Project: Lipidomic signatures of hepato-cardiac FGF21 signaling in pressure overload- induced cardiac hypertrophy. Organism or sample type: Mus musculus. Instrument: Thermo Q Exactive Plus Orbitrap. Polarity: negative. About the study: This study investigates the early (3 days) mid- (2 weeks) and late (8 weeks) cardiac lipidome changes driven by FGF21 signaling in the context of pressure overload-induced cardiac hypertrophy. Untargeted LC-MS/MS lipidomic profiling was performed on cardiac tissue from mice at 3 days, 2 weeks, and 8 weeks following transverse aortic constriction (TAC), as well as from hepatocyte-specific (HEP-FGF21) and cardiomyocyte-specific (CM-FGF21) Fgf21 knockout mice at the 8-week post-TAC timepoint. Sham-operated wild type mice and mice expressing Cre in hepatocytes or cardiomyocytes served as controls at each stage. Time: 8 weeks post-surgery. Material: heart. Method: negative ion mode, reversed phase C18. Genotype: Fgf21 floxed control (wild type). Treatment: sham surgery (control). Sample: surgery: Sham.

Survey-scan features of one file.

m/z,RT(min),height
652.384,1.68,1.2e5
554.337,1.69,1.3e5
509.333,1.69,6.9e4
471.333,1.70,1.7e5
762.601,1.70,6.4e4
682.340,1.72,3.2e5
716.294,1.72,2.6e5
558.334,1.72,2.5e5
283.265,1.72,2.4e5
859.588,1.72,2.3e5
717.291,1.72,2.3e5
387.204,1.72,2.1e5
585.353,1.72,2.0e5
636.350,1.72,1.3e5
620.324,1.72,1.0e5
341.197,1.72,8.3e4
560.331,1.72,6.7e4
508.331,1.73,2.4e5
299.223,1.73,1.0e5
472.365,1.73,9.0e4
839.619,1.73,7.7e4
245.004,1.73,7.0e4
671.286,1.75,7.3e4
419.033,1.75,6.8e4
564.331,1.76,1.5e5
594.379,1.76,1.3e5
382.333,1.76,1.1e5
339.233,1.76,7.2e4
339.291,1.76,6.4e4
156.894,1.78,4.8e5
987.386,1.78,2.7e5
490.375,1.79,3.2e5
327.234,1.81,1.3e5
429.287,1.82,8.2e4
498.971,1.82,8.0e4
241.825,1.82,6.7e4
343.122,1.84,4.1e5
243.906,1.84,3.9e5
355.286,1.84,2.3e5
335.857,1.84,2.0e5
338.858,1.84,1.8e5
419.212,1.84,1.0e5
304.866,1.84,9.5e4
510.989,1.84,9.5e4
496.973,1.84,9.2e4
177.859,1.84,9.2e4
226.870,1.84,8.6e4
402.083,1.84,8.2e4
532.931,1.84,7.8e4
174.860,1.84,7.7e4
212.849,1.84,7.2e4
302.865,1.84,7.0e4
530.935,1.84,7.0e4
212.997,1.84,7.0e4
245.816,1.84,6.6e4
250.145,1.84,6.6e4
341.885,1.84,6.1e4
665.356,1.86,4.4e5
258.901,1.86,4.3e5
248.826,1.86,3.8e5
334.856,1.86,3.4e5
333.857,1.86,3.3e5
579.349,1.86,3.2e5
198.864,1.86,3.1e5
330.858,1.86,2.9e5
299.260,1.86,2.4e5
332.856,1.86,2.0e5
202.856,1.86,1.8e5
197.856,1.86,1.3e5
325.181,1.86,1.1e5
227.201,1.86,7.5e4
228.853,1.86,7.4e4
205.877,1.86,7.4e4
537.018,1.86,7.0e4
301.867,1.86,6.3e4
559.041,1.86,6.1e4
216.853,1.88,3.3e5
443.302,1.88,2.1e5
244.904,1.88,1.2e5
217.853,1.88,9.0e4
178.858,1.88,6.6e4
192.890,1.89,3.2e5
445.227,1.89,1.1e5
571.349,1.89,9.9e4
313.275,1.91,2.2e5
218.877,1.91,1.4e5
297.244,1.91,1.0e5
339.255,1.91,1.0e5
473.284,1.91,9.5e4
512.986,1.91,9.3e4
205.883,1.91,9.3e4
431.212,1.91,9.3e4
273.017,1.91,8.9e4
228.905,1.91,8.8e4
163.890,1.91,8.4e4
383.318,1.91,8.0e4
407.317,1.91,7.1e4
455.015,1.91,6.4e4
308.998,1.91,6.1e4
161.893,1.92,4.8e5
187.888,1.92,4.8e5
667.533,1.92,3.9e5
706.346,1.92,3.5e5
504.151,1.92,3.4e5
501.152,1.92,3.4e5
505.149,1.92,3.0e5
180.972,1.92,2.8e5
506.151,1.92,2.3e5
509.152,1.92,2.3e5
342.856,1.92,2.0e5
503.150,1.92,1.9e5
609.358,1.92,1.7e5
206.972,1.92,1.7e5
178.977,1.92,1.5e5
429.196,1.92,1.4e5
359.846,1.92,1.4e5
592.369,1.92,1.1e5
341.858,1.92,1.1e5
666.538,1.92,1.0e5
154.973,1.92,1.0e5
468.362,1.92,9.9e4
326.271,1.92,9.9e4
692.294,1.92,9.0e4
210.916,1.92,8.2e4
495.381,1.92,7.8e4
323.014,1.92,7.8e4
445.191,1.92,7.4e4
762.602,1.92,7.0e4
353.307,1.92,6.8e4
349.818,1.92,6.1e4
247.000,1.94,1.1e5
180.861,1.94,8.1e4
356.810,1.94,6.9e4
623.054,1.94,6.2e4
295.228,1.95,7.7e4
544.950,1.95,7.3e4
230.988,1.95,6.4e4
433.333,1.96,3.3e5
341.270,1.96,9.3e4
250.995,1.96,9.2e4
988.389,1.97,7.7e4
585.365,1.99,2.2e5
627.412,1.99,8.1e4
201.847,1.99,8.1e4
653.190,1.99,6.2e4
1000.533,2.00,1.6e5
651.187,2.00,1.4e5
650.188,2.00,9.4e4
648.188,2.00,9.3e4
645.188,2.00,9.0e4
517.271,2.00,9.0e4
649.187,2.00,8.7e4
365.249,2.00,8.5e4
543.270,2.00,6.6e4
537.277,2.00,6.4e4
679.153,2.00,6.1e4
173.081,2.01,9.0e4
226.870,2.02,1.0e5
582.379,2.03,3.6e5
422.328,2.03,3.6e5
394.297,2.03,3.5e5
554.383,2.06,1.1e5
313.239,2.07,4.1e5
471.333,2.07,1.9e5
370.308,2.07,1.5e5
421.246,2.07,1.4e5
437.241,2.09,2.8e5
285.244,2.11,9.9e4
379.159,2.12,1.2e5
395.154,2.12,6.6e4
489.363,2.14,8.1e4
490.331,2.14,6.1e4
156.894,2.15,4.9e5
178.858,2.15,8.7e4
303.867,2.15,6.1e4
515.317,2.16,1.1e5
466.331,2.18,7.7e4
299.259,2.19,4.7e5
599.381,2.19,8.0e4
245.816,2.19,7.6e4
449.327,2.19,6.9e4
641.428,2.20,2.3e5
226.870,2.20,1.1e5
244.904,2.20,1.1e5
369.302,2.21,4.4e5
340.286,2.21,3.2e5
177.127,2.21,9.7e4
178.857,2.21,7.8e4
209.003,2.21,6.7e4
432.333,2.23,4.9e5
386.328,2.23,2.3e5
177.125,2.23,2.2e5
341.143,2.23,1.2e5
501.301,2.23,7.9e4
459.243,2.23,7.9e4
357.138,2.23,6.8e4
249.893,2.23,6.7e4
235.000,2.23,6.5e4
525.005,2.23,6.1e4
422.328,2.24,4.4e5
394.297,2.24,4.2e5
161.893,2.24,3.8e5
170.832,2.24,3.5e5
450.359,2.24,2.0e5
172.829,2.24,1.8e5
655.444,2.24,1.5e5
226.870,2.24,1.2e5
172.831,2.24,9.7e4
683.438,2.24,8.5e4
174.828,2.24,7.8e4
231.931,2.24,6.7e4
182.861,2.24,6.4e4
613.396,2.25,2.3e5
772.523,2.27,9.6e4
187.888,2.28,4.2e5
161.893,2.28,3.7e5
201.847,2.28,9.5e4
744.483,2.29,1.0e5
330.858,2.32,3.1e5
469.213,2.32,1.3e5
289.012,2.32,6.7e4
635.417,2.33,1.0e5
367.323,2.33,7.5e4
579.349,2.37,3.1e5
226.869,2.38,9.0e4
396.219,2.39,1.1e5
784.523,2.44,7.2e4
327.291,2.44,6.3e4
330.858,2.45,2.7e5
744.483,2.45,1.5e5
187.888,2.46,3.8e5
325.181,2.46,1.1e5
698.477,2.46,8.3e4
427.235,2.47,7.5e4
627.412,2.48,2.3e5
596.394,2.48,2.2e5
668.475,2.48,1.1e5
637.433,2.48,7.3e4
161.893,2.49,3.3e5
548.469,2.51,3.7e5
327.255,2.51,1.8e5
226.870,2.51,1.0e5
435.349,2.52,8.6e4
667.444,2.54,9.7e4
403.265,2.54,7.7e4
299.260,2.56,2.9e5
711.482,2.56,7.5e4
744.483,2.63,1.5e5
457.318,2.64,1.0e5
698.477,2.64,8.0e4
383.318,2.65,4.1e5
358.178,2.67,4.3e5
374.173,2.67,2.4e5
159.974,2.70,4.8e5
353.165,2.70,4.4e5
473.283,2.70,4.2e5
342.856,2.70,3.8e5
297.147,2.70,3.2e5
341.858,2.70,3.1e5
859.588,2.70,3.0e5
367.286,2.70,2.9e5
359.846,2.70,2.8e5
293.180,2.70,2.6e5
745.611,2.70,2.5e5
587.071,2.70,2.3e5
369.159,2.70,2.3e5
279.164,2.70,2.2e5
309.175,2.70,2.1e5
184.863,2.70,2.1e5
156.980,2.70,2.0e5
358.848,2.70,1.9e5
565.048,2.70,1.9e5
684.058,2.70,1.8e5
567.045,2.70,1.7e5
437.145,2.70,1.6e5
353.216,2.70,1.6e5
353.201,2.70,1.4e5
586.073,2.70,1.3e5
326.184,2.70,1.3e5
513.380,2.70,1.2e5
210.916,2.70,1.2e5
340.860,2.70,1.1e5
178.858,2.70,1.1e5
725.643,2.70,1.0e5
343.853,2.70,1.0e5
381.338,2.70,9.8e4
228.853,2.70,9.7e4
569.044,2.70,9.5e4
456.833,2.70,9.4e4
348.842,2.70,9.3e4
839.620,2.70,8.9e4
570.080,2.70,8.8e4
367.232,2.70,8.7e4
324.895,2.70,8.0e4
207.011,2.70,8.0e4
659.036,2.70,7.1e4
349.817,2.70,6.5e4
541.031,2.70,6.4e4
549.018,2.70,6.3e4
517.393,2.70,6.1e4
657.039,2.70,6.1e4
305.023,2.74,7.0e4
161.893,2.79,4.6e5
573.147,2.79,3.9e5
170.832,2.79,3.4e5
168.835,2.79,2.5e5
164.888,2.79,2.3e5
162.887,2.79,1.6e5
217.853,2.79,1.5e5
449.364,2.79,1.5e5
275.896,2.79,1.1e5
226.870,2.79,1.1e5
185.863,2.79,1.0e5
172.831,2.79,8.9e4
182.918,2.79,8.8e4
762.601,2.79,8.3e4
174.828,2.79,8.1e4
234.800,2.79,7.9e4
196.878,2.79,6.9e4
202.856,2.82,4.4e5
240.911,2.82,3.7e5
161.912,2.82,3.3e5
274.896,2.82,3.2e5
557.152,2.82,2.7e5
177.907,2.82,2.4e5
197.856,2.82,2.3e5
183.916,2.82,2.1e5
152.885,2.82,2.1e5
259.901,2.82,1.9e5
325.181,2.82,1.8e5
172.829,2.82,1.7e5
485.349,2.82,1.5e5
161.888,2.82,1.2e5
256.906,2.82,1.1e5
201.847,2.82,1.1e5
236.841,2.82,1.0e5
214.859,2.82,9.9e4
202.858,2.82,9.1e4
166.890,2.82,7.3e4
151.888,2.82,6.5e4
236.797,2.82,6.3e4
160.888,2.82,6.2e4
330.858,2.86,2.7e5
459.363,2.86,1.6e5
619.346,2.86,1.1e5
226.870,2.92,9.3e4
401.321,2.97,2.9e5
477.326,2.97,1.2e5
355.316,2.97,8.2e4
499.365,2.98,1.1e5
641.464,3.01,3.5e5
527.396,3.01,7.7e4
355.323,3.01,7.0e4
367.286,3.01,6.8e4
519.264,3.03,1.0e5
226.870,3.05,1.2e5
201.847,3.05,1.1e5
330.858,3.07,2.6e5
176.858,3.08,6.1e4
772.383,3.09,1.3e5
771.384,3.09,9.3e4
201.847,3.10,1.1e5
228.867,3.10,6.6e4
839.488,3.11,4.4e5
650.465,3.11,3.2e5
508.356,3.11,8.8e4
494.362,3.11,8.2e4
397.333,3.13,3.1e5
513.380,3.14,3.4e5
443.368,3.14,1.1e5
639.448,3.14,1.0e5
815.488,3.20,2.0e5
226.870,3.21,1.5e5
741.454,3.24,3.1e5
641.428,3.24,6.8e4
226.870,3.26,1.3e5
187.888,3.28,4.1e5
683.475,3.28,3.0e5
425.307,3.28,9.1e4
458.422,3.29,3.5e5
215.009,3.29,2.6e5
491.342,3.29,1.4e5
218.877,3.29,1.2e5
201.847,3.29,1.2e5
655.444,3.32,1.2e5
882.552,3.32,8.8e4
383.354,3.33,2.5e5
653.464,3.35,3.8e5
791.488,3.35,1.6e5
461.364,3.36,1.1e5
695.475,3.36,7.8e4
624.425,3.39,1.9e5
443.248,3.41,1.2e5
158.081,3.43,3.3e5
683.475,3.43,9.7e4
724.300,3.43,6.8e4
355.286,3.44,4.6e5
767.488,3.44,1.1e5
669.459,3.46,3.6e5
178.858,3.47,1.0e5
